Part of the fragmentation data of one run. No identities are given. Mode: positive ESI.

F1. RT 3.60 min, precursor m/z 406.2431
105.068,174; 109.062,166; 170.116,170; 222.091,212; 224.113,188; 356.204,706; 357.206,189; 370.221,213; 388.230,999; 389.234,465; 390.247,564; 391.246,231; 404.225,480; 406.237,491.

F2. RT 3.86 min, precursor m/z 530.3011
181.132,342; 217.133,90; 245.126,89; 270.145,661; 271.148,206; 284.140,82; 373.220,276; 374.223,92; 383.227,131; 399.203,201; 400.205,106; 417.211,232; 502.305,97; 530.296,999.

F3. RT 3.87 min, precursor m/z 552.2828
154.899,85; 179.042,82; 181.078,89; 213.163,97; 238.123,101; 365.201,102; 388.739,93; 394.179,172; 421.115,102; 421.184,999; 421.676,86; 422.185,342; 477.259,87; 552.279,998.

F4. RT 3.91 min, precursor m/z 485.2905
200.136,345; 209.129,638; 283.119,350; 337.258,450; 399.168,335; 412.286,999; 413.274,675; 430.298,513; 431.293,450; 452.185,345; 466.316,973; 470.212,309; 470.286,392; 483.242,340.

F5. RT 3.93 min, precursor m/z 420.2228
97.014,81; 133.070,83; 139.047,83; 178.069,85; 224.107,180; 350.188,82; 356.210,94; 370.223,116; 388.228,120; 390.246,91; 404.224,246; 404.264,94; 418.201,90; 420.218,999.

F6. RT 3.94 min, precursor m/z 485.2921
319.239,434; 323.912,289; 337.248,999; 412.283,446; 413.278,344; 430.302,582; 431.289,315; 432.299,268; 448.312,332; 466.319,561; 467.315,417; 470.287,570; 476.789,361; 485.293,957.

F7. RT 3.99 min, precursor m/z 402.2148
97.010,90; 105.071,110; 129.067,132; 140.053,177; 141.072,123; 166.069,93; 222.095,99; 224.110,132; 304.173,99; 338.198,219; 356.203,351; 370.220,421; 386.215,120; 388.231,999.

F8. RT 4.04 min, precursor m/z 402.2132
97.010,139; 105.069,100; 133.101,115; 140.053,86; 166.067,124; 222.095,88; 224.112,170; 275.145,78; 338.192,126; 356.203,695; 370.220,264; 374.214,82; 386.215,115; 388.229,999.

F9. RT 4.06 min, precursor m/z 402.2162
97.011,89; 140.053,134; 141.038,71; 143.085,82; 151.109,68; 194.098,66; 222.093,107; 224.110,109; 332.169,96; 356.204,782; 370.220,278; 374.215,80; 386.213,127; 388.231,999.

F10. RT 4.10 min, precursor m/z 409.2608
97.010,181; 224.109,140; 225.111,100; 356.203,299; 357.209,263; 372.235,290; 373.240,160; 388.230,427; 389.234,301; 390.244,999; 391.246,286; 406.239,647; 407.244,489; 409.261,198.

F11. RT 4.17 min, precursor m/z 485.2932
209.134,188; 227.142,176; 319.242,307; 337.252,463; 412.283,999; 413.277,336; 430.295,657; 431.298,242; 448.303,396; 449.306,184; 466.315,595; 467.320,318; 470.285,374; 485.290,936.

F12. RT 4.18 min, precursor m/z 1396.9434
337.249,66; 412.285,356; 413.284,102; 430.295,565; 431.299,177; 448.306,416; 449.306,164; 466.317,999; 467.320,279; 468.319,72; 931.625,689; 932.629,445; 933.633,109; 1396.925,61.

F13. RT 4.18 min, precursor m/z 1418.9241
412.290,61; 430.297,109; 431.301,47; 448.310,83; 466.316,181; 467.321,59; 488.298,999; 489.302,306; 490.303,60; 953.610,486; 954.609,234; 955.610,116; 969.560,70; 970.573,66.

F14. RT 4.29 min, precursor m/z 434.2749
140.054,125; 211.150,113; 224.109,286; 332.175,122; 356.203,608; 370.219,282; 371.221,250; 372.237,438; 388.229,999; 389.233,263; 390.245,333; 404.222,131; 415.232,135; 418.279,122.

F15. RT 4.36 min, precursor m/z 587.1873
109.104,63; 161.060,63; 274.048,73; 297.095,62; 331.168,64; 485.125,164; 486.127,86; 486.162,191; 487.174,75; 499.132,121; 500.136,101; 572.158,82; 585.250,89; 587.184,999.

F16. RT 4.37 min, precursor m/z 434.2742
133.106,88; 178.068,108; 268.099,142; 356.203,663; 357.209,104; 370.220,347; 372.238,203; 388.231,999; 389.234,260; 390.245,291; 391.245,105; 416.263,149; 418.276,140; 432.265,103.

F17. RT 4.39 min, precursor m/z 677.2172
133.058,70; 192.135,64; 205.122,65; 250.177,86; 284.108,62; 292.220,75; 489.121,78; 517.141,170; 556.156,53; 588.179,71; 590.174,138; 643.849,67; 675.189,102; 677.213,999.

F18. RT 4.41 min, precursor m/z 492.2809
105.069,80; 119.088,37; 130.085,35; 152.056,49; 166.068,50; 171.111,41; 211.132,33; 227.112,32; 294.055,36; 328.201,76; 346.219,392; 347.223,90; 473.785,33; 492.277,999.

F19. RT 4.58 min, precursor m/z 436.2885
97.009,164; 332.205,110; 338.194,280; 356.206,183; 370.219,113; 371.220,137; 372.234,530; 388.231,653; 389.233,178; 390.244,999; 391.248,245; 392.242,108; 418.282,164; 419.272,109.

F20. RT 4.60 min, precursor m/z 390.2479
119.088,75; 143.083,64; 149.025,60; 152.051,83; 224.113,61; 288.178,86; 340.208,95; 370.218,195; 371.222,80; 372.236,999; 373.240,180; 374.235,86; 388.229,65; 390.245,164.

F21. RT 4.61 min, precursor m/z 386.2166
134.099,78; 141.038,79; 155.085,86; 169.089,80; 178.069,94; 224.111,100; 234.189,90; 257.134,134; 288.177,87; 338.199,78; 370.220,999; 371.227,200; 372.235,408; 386.217,107.

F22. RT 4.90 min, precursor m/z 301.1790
118.087,370; 125.059,271; 145.103,311; 159.115,291; 225.132,397; 241.183,357; 256.261,999; 263.182,278; 281.275,457; 282.285,450; 285.227,251; 299.197,265; 301.176,522.

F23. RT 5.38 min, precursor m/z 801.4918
166.069,63; 214.149,62; 247.147,65; 320.168,58; 334.149,44; 375.228,47; 377.250,83; 417.859,58; 485.239,57; 490.333,115; 491.330,64; 659.865,61; 797.513,51; 801.486,999.

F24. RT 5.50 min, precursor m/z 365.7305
137.056,105; 172.091,100; 224.158,103; 251.140,98; 282.177,126; 300.185,106; 302.177,98; 309.785,113; 336.215,113; 339.223,100; 342.725,151; 351.729,106; 363.265,115; 365.731,999.

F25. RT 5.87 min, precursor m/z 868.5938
100.112,104; 206.080,85; 222.183,81; 250.181,999; 251.185,225; 363.264,325; 364.266,62; 460.219,69; 555.242,46; 589.431,700; 590.429,161; 591.425,96; 674.480,159; 851.555,73.

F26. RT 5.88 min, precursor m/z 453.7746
250.187,52; 263.827,61; 306.179,61; 329.188,78; 329.685,108; 381.231,63; 387.155,50; 390.718,76; 402.716,56; 406.717,57; 411.678,59; 420.234,56; 452.235,156; 453.773,999.

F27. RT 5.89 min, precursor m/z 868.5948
100.112,51; 222.186,113; 250.180,999; 251.183,284; 363.262,445; 364.268,145; 453.773,93; 454.260,67; 589.433,874; 590.433,424; 591.436,104; 674.480,241; 675.483,149; 852.564,64.

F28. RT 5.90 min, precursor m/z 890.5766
426.045,20; 428.713,15; 453.771,80; 454.278,45; 454.787,20; 460.223,22; 497.686,27; 515.361,20; 516.653,19; 538.306,17; 641.403,13; 741.269,19; 751.468,20; 890.571,999.

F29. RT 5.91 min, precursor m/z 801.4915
133.028,76; 386.254,73; 420.224,71; 428.220,72; 453.772,49; 454.275,184; 455.274,73; 460.212,66; 490.336,82; 575.315,110; 651.442,83; 730.443,52; 801.486,999.

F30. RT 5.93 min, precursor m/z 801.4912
263.963,58; 334.151,45; 427.212,55; 453.770,112; 454.273,84; 459.299,34; 470.829,52; 490.339,96; 491.333,54; 687.876,52; 730.435,39; 801.488,999.

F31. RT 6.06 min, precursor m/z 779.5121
134.097,281; 135.102,72; 151.076,736; 152.081,101; 284.165,123; 311.688,69; 312.159,987; 313.159,151; 415.140,44; 422.154,67; 425.243,999; 426.249,282; 428.236,61; 763.496,49.

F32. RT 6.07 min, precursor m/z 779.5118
124.085,51; 134.095,238; 151.075,809; 223.081,54; 284.165,114; 304.331,58; 312.160,756; 313.161,361; 422.162,77; 425.244,999; 426.244,222; 427.248,95; 626.766,63; 705.413,58.

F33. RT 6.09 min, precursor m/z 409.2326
151.073,179; 240.132,82; 242.142,79; 245.137,80; 273.120,79; 294.155,122; 316.804,79; 317.216,79; 318.679,105; 333.185,112; 334.695,95; 373.183,125; 407.279,87; 409.231,999.

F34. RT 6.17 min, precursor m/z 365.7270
224.162,209; 244.132,41; 251.139,51; 273.168,109; 282.178,56; 302.668,53; 307.203,70; 316.204,85; 319.165,50; 321.197,55; 337.179,121; 355.200,46; 363.235,174; 365.726,999.

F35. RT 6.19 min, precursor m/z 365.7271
100.116,42; 208.099,35; 224.164,178; 250.183,39; 262.142,37; 282.176,50; 296.153,35; 316.212,64; 319.169,66; 321.200,45; 330.205,53; 337.178,116; 363.236,297; 365.724,999.

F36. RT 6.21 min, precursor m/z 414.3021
107.084,118; 117.068,541; 118.073,105; 131.086,294; 159.116,100; 167.086,123; 169.103,122; 293.228,137; 311.240,176; 321.224,98; 339.232,179; 340.224,135; 396.299,104; 414.299,999.

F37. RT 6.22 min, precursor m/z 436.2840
252.924,102; 262.153,86; 330.181,88; 387.149,55; 404.683,85; 434.181,89; 436.283,999.

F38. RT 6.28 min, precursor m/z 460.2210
134.094,232; 216.137,83; 244.134,141; 327.132,93; 341.674,124; 348.234,83; 364.175,161; 364.674,187; 365.177,129; 399.141,87; 400.216,198; 428.218,294; 428.719,315; 460.219,999.

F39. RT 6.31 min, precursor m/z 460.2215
130.063,92; 134.101,125; 163.114,93; 244.131,94; 257.103,90; 337.164,89; 341.662,140; 364.172,155; 364.671,110; 393.182,108; 428.220,370; 428.719,168; 429.218,91; 460.221,999.

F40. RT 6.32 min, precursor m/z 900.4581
428.219,95; 428.722,166; 460.717,93; 461.218,95; 508.275,41; 770.380,45; 812.441,101; 813.433,81; 839.465,999; 839.554,87; 840.469,319; 841.477,44; 850.466,58; 888.440,54.

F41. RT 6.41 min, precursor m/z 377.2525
119.084,71; 131.087,46; 139.057,69; 145.100,81; 148.116,48; 152.052,65; 166.067,69; 167.077,55; 342.213,79; 343.217,194; 344.211,56; 345.238,46; 374.249,420; 375.255,999.

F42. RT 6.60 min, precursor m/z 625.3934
480.251,67; 484.101,58; 508.281,49; 522.942,59; 532.054,65; 538.256,114; 539.255,64; 553.283,75; 579.285,93; 580.303,88; 581.312,148; 609.240,59; 622.448,56; 625.394,999.

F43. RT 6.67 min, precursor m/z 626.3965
192.104,232; 291.181,201; 394.217,204; 444.181,229; 465.223,302; 494.280,412; 507.256,208; 533.259,215; 538.256,721; 551.250,267; 553.277,408; 579.286,215; 581.310,401; 626.395,999.

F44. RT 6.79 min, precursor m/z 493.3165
142.062,38; 188.058,53; 287.187,45; 442.174,29; 444.023,44; 449.508,44; 481.794,43; 491.389,44; 493.313,999.

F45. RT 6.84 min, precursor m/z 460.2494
134.096,550; 143.027,280; 144.037,127; 179.002,373; 188.052,174; 206.997,173; 219.093,999; 220.096,180; 242.973,474; 244.973,286; 282.177,174; 399.214,131; 458.376,142; 460.247,536.

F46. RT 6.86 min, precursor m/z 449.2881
143.024,76; 157.090,58; 181.000,40; 188.048,73; 219.097,50; 244.970,56; 337.163,71; 401.165,45; 404.223,38; 413.112,70; 419.181,102; 449.287,999.

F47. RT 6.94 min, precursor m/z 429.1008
109.065,99; 133.087,113; 134.096,602; 175.034,112; 188.056,114; 209.014,815; 210.018,133; 211.010,719; 213.006,116; 219.095,999; 220.096,202; 315.181,422; 427.304,100; 429.100,129.

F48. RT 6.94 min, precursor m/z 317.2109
175.149,52; 241.157,53; 279.168,82; 315.161,52; 317.209,999.

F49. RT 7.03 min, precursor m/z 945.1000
389.098,47; 447.067,693; 448.069,193; 449.064,496; 450.070,91; 451.061,80; 452.050,50; 483.042,723; 484.044,227; 485.041,999; 486.044,133; 487.039,300; 496.306,46.

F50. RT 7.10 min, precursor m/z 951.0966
447.069,409; 448.071,140; 449.064,633; 450.067,319; 451.066,293; 452.057,181; 483.047,301; 484.046,338; 485.041,999; 486.044,476; 487.037,628; 488.042,322; 489.036,95; 490.032,90.

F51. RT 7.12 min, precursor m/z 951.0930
447.061,574; 448.070,244; 449.064,766; 450.064,360; 451.063,446; 452.067,118; 453.071,150; 483.044,384; 484.048,144; 485.041,999; 486.045,454; 487.038,994; 488.043,253; 489.038,194.

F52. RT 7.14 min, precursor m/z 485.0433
134.095,203; 144.032,133; 179.005,231; 188.054,738; 189.054,181; 207.010,115; 401.166,183; 419.180,148; 447.070,999; 448.076,261; 449.067,688; 450.063,112; 483.043,590; 485.039,403.

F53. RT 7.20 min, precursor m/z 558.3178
260.163,82; 288.158,149; 289.154,133; 329.036,83; 388.202,96; 455.294,93; 457.988,86; 459.238,64; 486.258,100; 497.800,81; 501.298,77; 501.347,78; 528.783,82; 558.314,999.

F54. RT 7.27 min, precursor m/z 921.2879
311.198,231; 339.197,600; 399.214,999; 400.219,353; 451.050,302; 459.235,688; 460.235,437; 461.261,390; 483.042,441; 485.040,437; 602.119,239; 724.049,281; 812.340,264; 919.466,256.

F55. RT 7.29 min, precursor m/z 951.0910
389.109,87; 447.067,300; 448.068,188; 449.065,767; 450.069,332; 451.063,189; 452.060,85; 483.042,245; 484.048,131; 485.040,999; 486.043,339; 487.038,610; 488.043,214; 489.037,107.

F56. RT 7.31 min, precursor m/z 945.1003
389.107,46; 447.067,999; 448.070,189; 449.065,539; 450.065,142; 451.062,140; 483.044,890; 484.047,181; 485.041,874; 486.045,131; 487.038,217; 488.042,62.

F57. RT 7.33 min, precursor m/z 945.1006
219.097,45; 447.067,999; 448.070,261; 449.064,612; 450.067,116; 451.061,94; 483.044,634; 484.048,125; 485.042,623; 486.044,166; 487.038,194; 488.038,42.

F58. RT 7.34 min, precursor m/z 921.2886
311.198,89; 312.197,124; 321.178,96; 339.191,424; 340.201,146; 399.213,882; 400.222,113; 447.067,172; 449.064,171; 459.234,999; 460.236,324; 483.046,231; 485.041,157; 789.985,121.

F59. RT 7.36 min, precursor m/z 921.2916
311.196,70; 322.181,78; 339.191,318; 340.198,81; 399.215,428; 400.221,157; 447.062,146; 449.103,103; 459.235,999; 460.238,240; 461.241,113; 483.041,104; 484.043,77; 485.040,160.

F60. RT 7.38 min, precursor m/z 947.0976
389.110,46; 447.067,802; 448.070,236; 449.064,565; 450.067,218; 451.060,190; 483.044,809; 484.046,222; 485.042,999; 486.043,297; 487.039,343; 488.044,77; 489.034,62.

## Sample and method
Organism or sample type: Cyanobacteria
MS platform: maXis
Study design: A crude extract library of field-collected marine cyanobacteria from Panama and the Red Sea, profiled by LC-MS/MS for natural product discovery. Each run is a different field collection, with no designed comparison between groups.
Preparation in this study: Crude extracts of field-collected cyanobacteria analysed by LC-MS/MS on a Bruker maXis instrument.
Sample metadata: method: maXis LC-MS/MS; material: field-collected marine cyanobacteria crude extract
Data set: Marine Cyanobacteria of Panamanian and Red Sea Origin
